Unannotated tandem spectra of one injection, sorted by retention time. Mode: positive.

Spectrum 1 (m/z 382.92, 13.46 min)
# above 10% of base peak
203.0050 246.8147 256.1521 292.1387 301.3630 315.1713 325.1846 336.0428 336.9160 339.2679 364.1209 365.2095 373.1338 373.8089

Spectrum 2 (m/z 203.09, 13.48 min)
# above 10% of base peak
95.0283 105.0841 107.1187 109.1365 133.0203 147.0429 157.1431 159.0589 161.2024 174.2235 175.1030 185.2076
# below 10%
81.0638 121.1063

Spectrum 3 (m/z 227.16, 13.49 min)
# above 10% of base peak
90.8787 158.8596 209.1319
# below 10%
105.0656 147.1391 153.0680 157.1709 167.1579 171.1220 175.0896 181.0366 183.0424 191.1717 199.1574

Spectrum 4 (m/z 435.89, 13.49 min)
# above 10% of base peak
219.2539 301.2372 334.9758 362.1915 365.4238 375.1245 377.3025 388.8140 392.1448 400.3853 407.4414 417.1768 418.3086 426.7766

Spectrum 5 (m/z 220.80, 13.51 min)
# above 10% of base peak
91.0048 150.0812 161.0967 163.0882 164.0184 166.0033 175.1246 177.0943 177.9956 191.9660 192.9031 202.2177 204.2071 205.0217

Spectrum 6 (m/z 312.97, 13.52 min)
# above 10% of base peak
149.0090 203.1086 240.1994 241.1576 245.1505 253.1698 267.0144 271.0523 281.1979 283.2185 284.0387 285.1527 294.2159 295.2959

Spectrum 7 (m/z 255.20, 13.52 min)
# above 10% of base peak
119.1172 129.9813 149.1356 155.0081 162.8860 171.1331 184.9814 195.0903 203.1001 211.0789 227.0139 237.1838 240.2859 242.9979

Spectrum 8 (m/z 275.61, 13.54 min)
# above 10% of base peak
107.0002 164.9257 201.0642 203.0300 216.9697 229.0702 230.0488 239.2987 246.9836 257.1863 258.2785
# below 10%
95.0173 199.1938 260.0908

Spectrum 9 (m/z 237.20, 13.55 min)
# above 10% of base peak
90.9830 141.0333 149.1313 155.1284 159.2076 165.0608 177.1713 179.1056 190.9570 195.0001 198.9915 209.0770 213.9923 219.0129

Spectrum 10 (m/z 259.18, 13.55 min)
# above 10% of base peak
164.9962 175.0295 186.1221 191.0433 199.1008 203.7708 213.0315 216.0892 222.9858 230.2516 231.2309 241.2290 249.8797 254.8472

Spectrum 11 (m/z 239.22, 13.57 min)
# above 10% of base peak
117.1446 132.9011 137.0218 162.9553 165.0898 179.1595 183.0808 193.0671 197.0884 203.2091 211.1036 220.9796 225.2620 226.8479

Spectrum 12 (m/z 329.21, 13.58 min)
# above 10% of base peak
141.0849 182.0044 195.9806 225.1185 250.9462 253.0193 261.2724 271.2854 283.1120 311.2629
# below 10%
174.9846 181.2275 301.3204 310.3112

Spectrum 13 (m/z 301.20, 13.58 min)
# above 10% of base peak
175.1295 193.1528 215.1619 217.2110 233.0164 243.0533 245.2385 246.8255 255.0934 257.0434 265.2542 272.2803 272.9407 283.1383

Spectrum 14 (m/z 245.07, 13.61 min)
# above 10% of base peak
151.0042 170.8440 173.1215 174.1175 177.1445 185.0359 187.1071 198.7936 200.2258 203.1931 216.9470 227.0717 229.1597 230.0206

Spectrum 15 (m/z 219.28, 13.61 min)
# above 10% of base peak
159.0708 160.9021 163.0367 177.0660 191.1628 201.2093 203.0674
# below 10%
120.9204 133.1087 145.0779 146.9767 149.1121 164.1818 205.9916

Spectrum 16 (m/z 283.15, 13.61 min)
# above 10% of base peak
146.9130 209.1904 223.1085 237.1419 247.2148 258.8032 264.0701 265.1639 270.2468
# below 10%
181.1054 240.1550 255.2613 265.9998 268.1546

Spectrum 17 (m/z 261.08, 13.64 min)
# above 10% of base peak
149.0168 201.0353 203.1476 215.0562 219.2607 232.7960 242.8405 250.8743 259.2873
# below 10%
159.1687 168.2063 177.2030 225.0549 241.0290

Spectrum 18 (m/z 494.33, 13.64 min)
# above 10% of base peak
214.1642 274.2455 275.0949 294.3368 428.3460 430.3542 439.3573 440.4110 456.2591 457.2919 458.3138 466.3251 475.3263 476.3795

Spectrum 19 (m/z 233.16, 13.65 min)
# above 10% of base peak
104.9284 149.1544 161.0269 163.1164 170.7891 173.1484 174.9524 177.0717 187.2027 189.1353 191.0904 197.0895 215.0822 217.0934

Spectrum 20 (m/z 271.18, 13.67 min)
# above 10% of base peak
134.8548 242.1867 243.2249 253.2219 256.1519
# below 10%
163.0783 186.9104 201.2010 225.0595 225.9601 228.2517 229.2625 239.0993 254.2638

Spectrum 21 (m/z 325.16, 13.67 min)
# above 10% of base peak
279.1540 294.2766 295.2635 296.3011
# below 10%
188.9130 195.1384 239.0189 265.1314 278.2000 282.1272 291.3019 293.0883 306.1554 307.1175

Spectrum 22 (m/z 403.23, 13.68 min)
# above 10% of base peak
246.2141 247.1572 303.2477 335.0013 345.3443 357.0203 367.2223 374.0704 384.4127 385.2411 393.8911
# below 10%
267.2572 313.1318 370.3223

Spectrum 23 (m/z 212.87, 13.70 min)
# above 10% of base peak
120.9621 137.9810 142.9884 153.0292 159.0939 166.1011 167.0419 170.1275 171.1051 177.1412 184.0566 185.0685 194.0694 195.0661

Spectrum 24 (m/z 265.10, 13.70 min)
# above 10% of base peak
134.9802 163.0973 165.1026 179.0526 193.2018 194.1589 195.1333 204.1509 205.0757 219.0121 229.1001 236.8790 238.8693 247.2442

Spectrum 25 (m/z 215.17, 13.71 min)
# above 10% of base peak
132.9550 145.1923 147.0508 155.1222 157.9963 159.0689 169.0803 173.1373 179.0931 187.1397 197.1622 199.9578 202.7706 205.0924

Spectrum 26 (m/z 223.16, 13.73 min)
# above 10% of base peak
148.9134 163.1776 165.1194 177.0005 180.9536 187.0709 195.1404 205.0436
# below 10%
134.9604 139.0666 151.1003 153.0235 161.1899 179.1600

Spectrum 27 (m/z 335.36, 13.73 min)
# above 10% of base peak
232.9435 261.0172 266.9678 274.3195 277.1177 279.1599 289.3341 293.1958 306.7896 317.2010
# below 10%
218.9142 251.1700 257.1741 311.8547

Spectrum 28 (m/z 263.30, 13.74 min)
# above 10% of base peak
152.9204 159.0382 176.8701 191.1803 192.7740 199.1113 203.1921 205.0424 207.0640 216.9228 219.0518 222.0675 235.1858 244.9840

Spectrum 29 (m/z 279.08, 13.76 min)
# above 10% of base peak
148.8966 219.1943 235.1023 250.2303 260.1029 261.0806 266.8818
# below 10%
137.1431 192.9934 207.1284 221.2723 222.0331 251.1022 277.1331

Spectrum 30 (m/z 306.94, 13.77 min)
# above 10% of base peak
209.2236 235.0698 247.0866 249.0613 260.1404 261.2242 271.0533 274.1238 275.1607 278.1475 279.2244 288.3075 289.1105 290.1721

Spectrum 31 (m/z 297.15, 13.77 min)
# above 10% of base peak
161.1028 194.9704 208.9939 215.1705 229.0666 236.8675 250.8317 253.0216 261.0538 268.9115 279.0775
# below 10%
197.0447 235.0727 274.0612

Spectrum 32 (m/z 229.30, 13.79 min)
# above 10% of base peak
108.0500 150.9879 155.0069 161.0388 171.2087 173.0848 182.8885 187.0590 200.1113 201.1283 202.0954 211.0671 212.1373 214.1166

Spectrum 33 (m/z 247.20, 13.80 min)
# above 10% of base peak
109.0903 145.1290 158.9995 166.8044 172.9795 177.1914 191.1890 200.9924 205.2193 210.9480 219.0297 229.2759
# below 10%
178.0277 184.7930

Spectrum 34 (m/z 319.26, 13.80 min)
# above 10% of base peak
165.1358 245.3015 255.2101 259.2019 261.1128 262.9947 272.7856 282.7688 287.2298 290.2584 291.2360 295.3401 301.0636 302.2218

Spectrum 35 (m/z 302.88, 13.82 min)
# above 10% of base peak
229.1436 230.1719 243.2505 245.7918 256.1306 257.0196 258.2700 259.1947 273.0454 274.0385 274.9524 284.1036 285.1395 288.8954

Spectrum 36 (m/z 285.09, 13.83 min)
# above 10% of base peak
102.1333 216.9160 222.8427 227.1949 229.2228 238.1040 239.1303 240.8132 247.0260 249.2720 252.1676 266.2406 267.0543 269.2503

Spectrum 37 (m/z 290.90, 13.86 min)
# above 10% of base peak
151.1103 154.1122 188.9511 197.1333 207.2547 217.0824 231.1003 233.0637 245.1544 255.2721 261.9355 263.0480 272.0353 273.2417

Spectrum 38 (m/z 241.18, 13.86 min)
# above 10% of base peak
135.1541 171.1600 185.0825 195.0939 198.0363 205.1813 214.2001 223.1166 225.0201 226.0632 238.1279 238.9642
# below 10%
217.0141 224.2427

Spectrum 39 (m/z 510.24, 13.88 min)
# above 10% of base peak
280.8630 404.3123 418.2428 420.1935 434.2344 435.1045 448.3965 449.2382 462.2845 463.4415 464.2580 466.2028 478.2725 492.4138

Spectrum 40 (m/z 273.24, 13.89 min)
# above 10% of base peak
100.0263 110.9959 161.1052 163.0720 178.9835 189.0894 199.2544 202.9795 217.2519 227.1649 231.2039 244.1153 245.2799 257.9869

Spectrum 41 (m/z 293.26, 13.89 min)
# above 10% of base peak
151.1000 212.8850 224.9647 233.1538 235.0892 237.1298 247.1440 249.2682 261.1358 265.2454 270.0215 275.2185 284.0620 293.2556

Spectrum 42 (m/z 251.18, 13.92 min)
# above 10% of base peak
137.0717 153.1188 154.0423 159.2088 163.1237 181.1071 195.0941 201.1079 223.2230 225.2513 233.2829
# below 10%
118.9117 160.8859 176.8367

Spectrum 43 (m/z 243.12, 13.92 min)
# above 10% of base peak
171.1543 172.1617 174.9162 186.2130 187.0609 197.1162 200.1353 208.1139 211.1964 213.0180 215.1650 225.1511 226.2390 228.1160

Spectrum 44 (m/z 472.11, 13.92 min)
# above 10% of base peak
252.1790 261.1188 289.2554 318.8354 327.0766 379.8418 394.2434 425.3555 435.3123 439.2101 440.1828 443.6982 453.2864 454.4034

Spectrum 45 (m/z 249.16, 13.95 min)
# above 10% of base peak
151.0614 159.0527 163.1225 165.1304 175.1199 179.1347 189.2428 193.1510 203.0245 207.2586 221.1092 231.0327 239.2478 247.0407

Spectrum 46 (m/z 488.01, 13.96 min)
# above 10% of base peak
289.2925 305.3450 312.8030 319.2591 327.0900 394.2999 419.3399 425.4028 441.5221 443.3076 454.9923 456.1516 469.1132 470.2643

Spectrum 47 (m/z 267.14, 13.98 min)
# above 10% of base peak
181.1631 193.1578 196.9873 207.2175 209.2585 210.7648 215.1954 217.1271 220.1803 221.1296 223.0804 225.1373 239.2361 249.0484

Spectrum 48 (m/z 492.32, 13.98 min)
# above 10% of base peak
214.1761 274.1122 292.2503 293.1499 377.0448 428.2989 438.2640 446.3273 456.2893 457.4850 464.1675 473.4890 474.2072
# below 10%
410.2290

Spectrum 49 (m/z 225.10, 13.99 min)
# above 10% of base peak
165.0567 178.9706 196.9589 201.8085 207.0715
# below 10%
109.0863 122.9796 137.1728 147.1430 151.1337 153.0407 161.1679 169.1430 183.0336

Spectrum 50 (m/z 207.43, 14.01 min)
# above 10% of base peak
89.0550 133.1112 137.0785 144.9819 146.9443 150.9129 161.0840 165.1064 178.9585 189.0100 189.9748
# below 10%
120.9861 123.1421 180.0674

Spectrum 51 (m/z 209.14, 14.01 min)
# above 10% of base peak
109.0252 123.1068 126.9876 133.0174 135.1027 139.1743 149.0763 163.1660 165.0842 166.8898 180.9835 191.0112 192.0538 194.1776

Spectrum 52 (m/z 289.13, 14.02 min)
# above 10% of base peak
153.0854 158.9580 175.1216 205.0460 215.1766 220.7754 229.1175 231.2817 243.0941 271.2587 279.9519 289.1271
# below 10%
176.8484 247.2753

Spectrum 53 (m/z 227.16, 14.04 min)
# above 10% of base peak
90.9029 158.9998 209.0066
# below 10%
133.0756 149.0501 156.9596 165.0942 167.1429 170.8670 175.1294 181.0988 184.9577 191.0968 199.1750

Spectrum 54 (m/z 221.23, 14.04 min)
# above 10% of base peak
90.9321 135.0163 139.0763 147.1371 161.0938 162.0101 163.1133 163.9881 165.0191 175.1233 179.1518 193.0854 203.0206 207.1753

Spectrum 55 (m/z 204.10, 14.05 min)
# above 10% of base peak
121.9873 133.1485 136.1437 147.0810 148.0505 158.1354 161.9985 171.9698 176.1706 185.9982 186.7752 189.0737 190.7936
# below 10%
195.1354

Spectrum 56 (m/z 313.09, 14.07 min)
# above 10% of base peak
148.9961 204.7585 267.0436 271.2186 284.2022 285.2147 295.3508
# below 10%
91.1101 101.9851 238.2775 245.0402 257.1356 266.2315 304.2146

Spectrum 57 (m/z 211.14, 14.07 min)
# above 10% of base peak
95.1249 112.9488 123.0800 142.0867 149.1242 150.9959 155.0789 159.1846 165.1479 169.1745 175.1286 177.0561 183.1800 193.1906

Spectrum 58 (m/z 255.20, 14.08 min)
# above 10% of base peak
148.9469 161.1862 185.0061 197.1657 203.0914 212.2566 213.2413 224.9317 227.0846 233.9663 236.9192 240.2088 243.8715 244.8530

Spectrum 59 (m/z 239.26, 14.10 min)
# above 10% of base peak
132.9857 149.0700 151.1594 163.1129 167.0954 192.9284 195.0868 203.2422 211.0749 221.0852 229.7550
# below 10%
176.8687 183.0978 224.8115

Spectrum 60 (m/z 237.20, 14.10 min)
# above 10% of base peak
90.9926 135.1465 159.0685 161.0580 163.1015 164.9641 177.1504 179.0542 193.1805 195.0581 203.2352 208.9268 219.0350 222.1250

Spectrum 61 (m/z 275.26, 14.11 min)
# above 10% of base peak
106.9497 150.8524 163.0574 191.1197 201.0235 218.1422 229.1600 238.1437 247.0878 255.7426 257.0707 258.1646 263.1489 266.0449

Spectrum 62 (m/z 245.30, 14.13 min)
# above 10% of base peak
131.1200 145.0727 151.0079 159.1733 168.9402 173.1754 201.2483 209.1746 217.2340 227.1567 229.0448 230.1407 232.1273 232.7962

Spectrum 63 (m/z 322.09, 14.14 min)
# above 10% of base peak
212.2388 244.7239 248.8466 261.3269 262.2851 263.1679 276.2722 278.2433 289.2072 294.0250 299.0918 303.0660 304.1401 304.8102

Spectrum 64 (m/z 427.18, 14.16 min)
# above 10% of base peak
237.1253 301.1275 315.3447 353.0704 358.9317 368.2908 380.2296 381.1705 382.3868 383.9427 395.3858 398.1807 408.2939 409.3965

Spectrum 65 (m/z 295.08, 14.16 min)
# above 10% of base peak
91.0164 158.9532 226.7568 235.1339 239.2018 249.0635 277.1981
# below 10%
193.0311 223.0973 230.7510 248.1446 259.1830 262.0826 285.7927

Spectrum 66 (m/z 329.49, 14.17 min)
# above 10% of base peak
174.8845 229.1200 230.1935 245.2684 249.1495 252.8040 259.3049 261.1739 271.0855 277.3491 282.9905 301.2938 311.1231 312.0967

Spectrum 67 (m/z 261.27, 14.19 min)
# above 10% of base peak
135.1408 171.2000 186.9061 188.1478 204.7925 215.2503 217.0613 224.7766 232.0567 233.0435 243.0910 245.9134 251.0787 257.7530

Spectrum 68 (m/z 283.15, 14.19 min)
# above 10% of base peak
141.0052 147.1013 155.0387 209.1634 215.0263 223.1600 236.9973 239.1750 241.1877 247.1348 254.8663 259.7688 264.9700 273.7350

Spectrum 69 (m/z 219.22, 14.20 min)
# above 10% of base peak
121.0789 135.0829 145.1711 149.1369 159.1792 161.1463 163.1359 173.2052 177.0181 190.9754 200.1611 201.1567 203.2178
# below 10%
82.9278

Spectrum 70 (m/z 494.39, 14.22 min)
# above 10% of base peak
214.0401 276.0014 294.2712 295.2392 405.2306 430.4734 440.3184 448.1650 456.2866 457.3077 458.3392 459.5037 466.2251 476.2371

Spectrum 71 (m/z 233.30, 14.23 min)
# above 10% of base peak
120.9889 147.1479 159.0749 163.0679 171.0325 173.1395 177.1850 187.1934 189.0577 191.1460 197.1521 204.9930 215.1556 217.1413

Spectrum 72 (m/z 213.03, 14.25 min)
# above 10% of base peak
143.1680 159.2027 167.0941 171.0997 179.0862 185.1574 195.1827 198.2097 209.1880
# below 10%
71.0161 120.9472 131.0571 135.1700 163.1583

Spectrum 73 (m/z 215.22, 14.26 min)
# above 10% of base peak
133.1655 146.9636 155.1863 158.0595 159.0261 171.1221 173.0837 179.0831 187.0131 197.0493 200.1241
# below 10%
141.0209 144.9784 191.9001

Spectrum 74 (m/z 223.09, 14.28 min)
# above 10% of base peak
148.9968 151.1128 163.0412 165.1322 177.0542 181.2039 187.1502 195.2135 205.0811 206.0582
# below 10%
97.1236 167.2125 193.1420 210.8969

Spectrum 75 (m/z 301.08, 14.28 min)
# above 10% of base peak
162.1213 164.0072 198.9685 229.0272 232.9178 244.9370 255.2477 257.2099 271.9308 273.2156 283.2255 284.1202 286.0138
# below 10%
227.0794

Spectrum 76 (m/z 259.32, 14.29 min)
# above 10% of base peak
158.8601 171.0477 174.9839 183.1557 186.9949 191.1419 199.1573 201.0310 202.9099 215.1396 217.1696 223.1203 231.1920 241.2592

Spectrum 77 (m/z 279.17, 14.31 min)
# above 10% of base peak
149.0221 201.0646 219.1108 261.1029
# below 10%
201.9938 206.9461 209.2364 223.1095 233.2196 235.1678 243.0786 247.1289 248.9581 255.1178

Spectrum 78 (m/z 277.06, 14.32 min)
# above 10% of base peak
146.8326 199.1190 204.9303 205.8517 207.0441 230.1352 231.1184 233.0150 235.2193 258.0280 259.1285 266.8969 268.0354 273.1905

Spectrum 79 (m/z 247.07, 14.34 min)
# above 10% of base peak
154.9273 169.0460 173.1373 175.0286 175.8749 187.1722 200.8735 203.2226 211.2053 218.1168 219.1717 229.1124 231.0430 237.9974

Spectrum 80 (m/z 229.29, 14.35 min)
# above 10% of base peak
107.9965 151.1120 160.9146 176.1426 194.1244 211.0689 211.9752
# below 10%
95.9643 172.8963 182.9301 187.0187 193.0326 201.0309 201.9639

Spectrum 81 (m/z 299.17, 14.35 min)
# above 10% of base peak
163.0159 181.9996 193.9347 224.9363 226.9619 231.0100 239.1582 253.1059 255.1441 263.2359 271.1897 280.9507 283.7707 288.1962

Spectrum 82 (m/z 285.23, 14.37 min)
# above 10% of base peak
88.0834 148.9964 158.9844 167.0293 200.9526 202.9771 216.7710 222.9861 226.7631 239.0885 249.2559 257.0408 267.2100 276.0303

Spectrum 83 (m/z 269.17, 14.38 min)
# above 10% of base peak
195.1485 222.9684 241.2325 250.1302 251.0931
# below 10%
132.9815 135.0326 158.9823 191.2308 197.0594 209.0528 212.1847 213.2122 227.2111

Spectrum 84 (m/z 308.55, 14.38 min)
# above 10% of base peak
196.9924 225.8791 240.1422 249.1933 250.1741 263.2230 264.1528 269.3285 269.9691 273.3402 279.8013 280.7942 290.0002 291.0181

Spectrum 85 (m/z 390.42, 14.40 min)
# above 10% of base peak
192.1472 217.9935 254.0128 277.1905 280.0656 303.8319 317.2762 340.3745 344.1531 353.8358 356.6608 362.7647 373.3267 380.8876

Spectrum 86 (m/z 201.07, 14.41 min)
# above 10% of base peak
107.9168 145.1059 159.1733 172.9189 183.0759
# below 10%
88.1056 100.9632 127.0729 142.8981 156.9961 169.0123 178.1601 183.8248 188.9781

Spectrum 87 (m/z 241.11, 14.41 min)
# above 10% of base peak
109.0428 195.1941 199.0436 204.8018 213.1522 223.0771 226.0759
# below 10%
135.0017 150.9206 153.1465 187.1891 210.9404 225.1918 232.9243

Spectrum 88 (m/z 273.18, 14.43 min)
# above 10% of base peak
99.9271 157.0971 213.2317 231.0479 254.2320 255.1154
# below 10%
109.0004 158.9854 161.1433 171.1543 173.1071 189.1161 203.1604 215.2000

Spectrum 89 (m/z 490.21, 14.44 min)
# above 10% of base peak
439.9855 458.0378 471.2055 472.1313
# below 10%
314.1059 364.2103 376.2528 386.3406 402.9689 408.4497 422.3233 444.0918 451.4731 453.9134

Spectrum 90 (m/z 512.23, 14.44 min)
# above 10% of base peak
368.1802 476.2574 493.4900 494.3424
# below 10%
397.3380 423.2201 437.1345 438.1616 448.4084 458.3205 466.2283 479.2715 484.4026 495.2913

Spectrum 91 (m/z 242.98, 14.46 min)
# above 10% of base peak
175.0893 182.9494 197.0947 198.1422 199.1750 200.2066 221.9152 222.9125 224.9563
# below 10%
169.0302 192.8777 201.2293 226.0239 236.2962

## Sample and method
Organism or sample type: Okeania hirsuta
Study: Cyanobacteria, Okeania hirsuta
